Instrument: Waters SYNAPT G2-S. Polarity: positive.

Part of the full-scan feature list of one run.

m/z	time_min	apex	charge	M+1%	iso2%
100.511	3.51	2.2e2	-	-	-
151.112	3.65	7.1e2	-	-	-
135.992	3.65	2.6e2	-	-	-
429.173	3.65	2.3e2	-	-	-
123.055	3.65	2.3e2	-	-	-
391.136	3.70	8.7e2	-	-	-
385.122	3.70	6.6e2	-	-	-
203.105	3.70	6.6e2	-	-	-
385.183	3.70	4.3e2	-	-	-
279.091	3.70	3.0e2	-	-	-
165.054	3.78	8.6e2	-	-	-
405.111	3.78	7.0e2	-	-	-
112.956	3.78	4.2e2	-	-	-
139.112	3.78	3.6e2	-	-	-
401.138	3.78	3.4e2	-	-	-
327.197	3.78	2.0e2	-	-	-
183.101	3.84	8.9e2	-	-	-
497.125	3.84	6.1e2	-	-	-
481.133	3.84	3.0e2	-	-	-
141.018	3.84	2.6e2	-	-	-
255.158	3.84	2.3e2	-	-	-
423.126	3.90	7.5e2	-	-	-
277.141	3.90	5.8e2	-	-	-
421.111	3.90	4.4e2	-	-	-
224.027	3.90	1.4e2	-	-	-
179.069	3.97	7.0e2	-	-	-
140.962	3.97	1.9e2	-	-	-
268.909	4.03	3.5e2	-	-	-
399.158	4.03	3.4e2	-	-	-
139.963	4.03	2.4e2	-	-	-
523.252	4.11	4.0e2	-	-	-
171.101	4.11	3.8e2	-	-	-
291.119	4.11	3.2e2	-	-	-
121.029	4.11	2.0e2	-	-	-
409.147	4.17	8.7e2	-	-	-
169.087	4.17	5.3e2	-	-	-
156.077	4.17	2.7e2	-	-	-
183.062	4.17	2.6e2	-	-	-
215.125	4.24	5.5e2	-	-	-
283.114	4.24	4.7e2	-	-	-
399.161	4.24	4.2e2	-	-	-
187.147	4.24	2.5e2	-	-	-
110.975	4.24	1.8e2	-	-	-
413.138	4.30	6.0e2	-	-	-
132.081	4.30	4.4e2	-	-	-
158.003	4.30	3.0e2	-	-	-
367.137	4.30	2.2e2	-	-	-
219.138	4.36	9.9e2	-	-	-
118.066	4.36	9.6e2	-	-	-
148.078	4.36	9.5e2	-	-	-
163.112	4.36	8.1e2	-	-	-
165.127	4.36	8.1e2	-	-	-
205.122	4.36	7.8e2	-	-	-
223.132	4.36	7.5e2	-	-	-
159.117	4.36	6.4e2	-	-	-
237.148	4.36	5.5e2	-	-	-
181.122	4.36	5.3e2	-	-	-
187.111	4.36	4.5e2	-	-	-
143.086	4.36	4.1e2	-	-	-
229.157	4.36	3.9e2	-	-	-
372.158	4.36	3.7e2	-	-	-
207.137	4.36	3.1e2	-	-	-
128.063	4.36	3.1e2	-	-	-
157.101	4.36	2.8e2	-	-	-
179.064	4.36	2.8e2	-	-	-
215.105	4.36	2.1e2	-	-	-
469.203	4.44	8.5e2	-	-	-
235.169	4.44	6.6e2	-	-	-
175.112	4.44	5.3e2	-	-	-
201.127	4.44	4.6e2	-	-	-
455.185	4.44	4.3e2	-	-	-
183.117	4.44	4.1e2	-	-	-
205.085	4.44	3.8e2	-	-	-
201.956	4.44	3.3e2	-	-	-
313.159	4.44	2.3e2	-	-	-
126.990	4.44	1.8e2	-	-	-
137.060	4.49	8.6e2	-	-	-
211.133	4.49	5.6e2	-	-	-
131.950	4.57	8.3e2	-	-	-
114.971	4.57	7.0e2	-	-	-
145.930	4.57	5.5e2	-	-	-
151.922	4.57	4.4e2	-	-	-
217.085	4.57	3.4e2	-	-	-
192.949	4.57	3.2e2	-	-	-
235.132	4.63	9.8e2	-	-	-
147.080	4.63	7.5e2	-	-	-
402.092	4.63	6.3e2	-	-	-
291.119	4.63	6.2e2	-	-	-
449.088	4.63	4.6e2	-	-	-
232.996	4.63	4.3e2	-	-	-
218.927	4.63	3.9e2	-	-	-
247.890	4.63	1.9e2	-	-	-
457.203	4.71	6.0e2	-	-	-
223.168	4.71	5.8e2	-	-	-
453.206	4.76	4.9e2	-	-	-
186.956	4.76	2.5e2	-	-	-
411.161	4.82	9.8e2	-	-	-
163.075	4.82	8.3e2	-	-	-
379.099	4.82	5.9e2	-	-	-
249.111	4.82	4.3e2	-	-	-
193.131	4.82	3.2e2	-	-	-
103.956	4.82	2.7e2	-	-	-
145.954	4.82	2.2e2	-	-	-
193.916	4.90	3.2e2	-	-	-
217.157	4.90	3.0e2	-	-	-
154.967	4.90	2.3e2	-	-	-
179.106	4.90	2.2e2	-	-	-
213.921	4.90	2.0e2	-	-	-
225.910	4.90	1.7e2	-	-	-
209.116	4.96	8.2e2	-	-	-
263.127	4.96	7.4e2	-	-	-
223.906	4.96	5.8e2	-	-	-
385.145	4.96	5.6e2	-	-	-
101.940	4.96	5.2e2	-	-	-
167.107	4.96	2.4e2	-	-	-
413.269	4.96	1.2e2	-	-	-
223.095	5.03	6.6e2	-	-	-
130.966	5.03	5.5e2	-	-	-
124.956	5.03	5.1e2	-	-	-
122.027	5.03	3.1e2	-	-	-
168.102	5.03	2.3e2	-	-	-
309.936	5.03	1.7e2	-	-	-
288.104	5.03	1.3e2	-	-	-
237.184	5.09	8.1e2	-	-	-
236.938	5.09	7.6e2	-	-	-
208.943	5.09	3.2e2	-	-	-
268.910	5.17	5.1e2	-	-	-
370.221	5.17	3.1e2	-	-	-
264.932	5.17	2.9e2	-	-	-
136.931	5.17	2.7e2	-	-	-
233.079	5.23	5.9e2	-	-	-
125.083	5.23	4.4e2	-	-	-
221.155	5.23	3.3e2	-	-	-
166.958	5.23	2.5e2	-	-	-
113.940	5.23	1.9e2	-	-	-
247.893	5.23	1.5e2	-	-	-
149.022	5.28	4.1e2	-	-	-
325.055	5.28	3.2e2	-	-	-
181.933	5.28	2.8e2	-	-	-
411.155	5.28	2.8e2	-	-	-
237.936	5.28	2.5e2	-	-	-
121.028	5.28	2.4e2	-	-	-
295.148	5.28	2.4e2	-	-	-
307.859	5.28	1.8e2	-	-	-
245.894	5.36	5.2e2	-	-	-
149.060	5.36	4.5e2	-	-	-
239.058	5.36	4.2e2	-	-	-
196.911	5.36	2.9e2	-	-	-
209.928	5.36	2.8e2	-	-	-
197.903	5.36	2.2e2	-	-	-
265.116	5.36	2.0e2	-	-	-
407.130	5.42	5.1e2	-	-	-
197.066	5.42	3.3e2	-	-	-
140.961	5.42	2.9e2	-	-	-
126.078	5.42	2.6e2	-	-	-
158.961	5.49	8.2e2	-	-	-
425.139	5.49	4.3e2	-	-	-
190.933	5.49	4.0e2	-	-	-
136.048	5.49	1.6e2	-	-	-
117.935	5.55	7.3e2	-	-	-
273.164	5.55	2.8e2	-	-	-
345.186	5.63	5.3e2	-	-	-
249.109	5.69	9.1e2	-	-	-
409.144	5.69	6.0e2	-	-	-
311.147	5.74	6.6e2	-	-	-
159.957	5.74	3.3e2	-	-	-
208.944	5.74	1.8e2	-	-	-
149.059	5.82	7.1e2	-	-	-
309.081	5.82	3.3e2	-	-	-
144.982	5.82	2.0e2	-	-	-
530.247	5.88	6.2e2	-	-	-
237.184	5.88	5.6e2	-	-	-
141.069	5.88	3.9e2	-	-	-
187.126	5.88	3.6e2	-	-	-
138.991	5.88	2.5e2	-	-	-
229.141	5.96	9.7e2	-	-	-
273.167	5.96	6.6e2	-	-	-
121.065	5.96	6.3e2	-	-	-
303.073	5.96	3.0e2	-	-	-
245.116	6.01	1.0e3	-	-	-
261.109	6.01	3.2e2	-	-	-
221.079	6.09	8.4e2	-	-	-
455.221	6.09	7.8e2	-	-	-
110.009	6.09	7.7e2	-	-	-
141.018	6.09	7.0e2	-	-	-
185.115	6.09	6.0e2	-	-	-
467.187	6.09	5.7e2	-	-	-
217.121	6.09	4.8e2	-	-	-
499.214	6.09	4.6e2	-	-	-
219.137	6.15	8.6e2	-	-	-
161.096	6.15	7.1e2	-	-	-
527.245	6.21	8.3e2	-	-	-
455.183	6.21	7.9e2	-	-	-
135.081	6.21	7.7e2	-	-	-
139.112	6.21	6.5e2	-	-	-
236.168	6.21	5.5e2	-	-	-
153.091	6.21	3.8e2	-	-	-
149.132	6.29	8.8e2	-	-	-
181.085	6.29	8.1e2	-	-	-
233.153	6.29	8.1e2	-	-	-
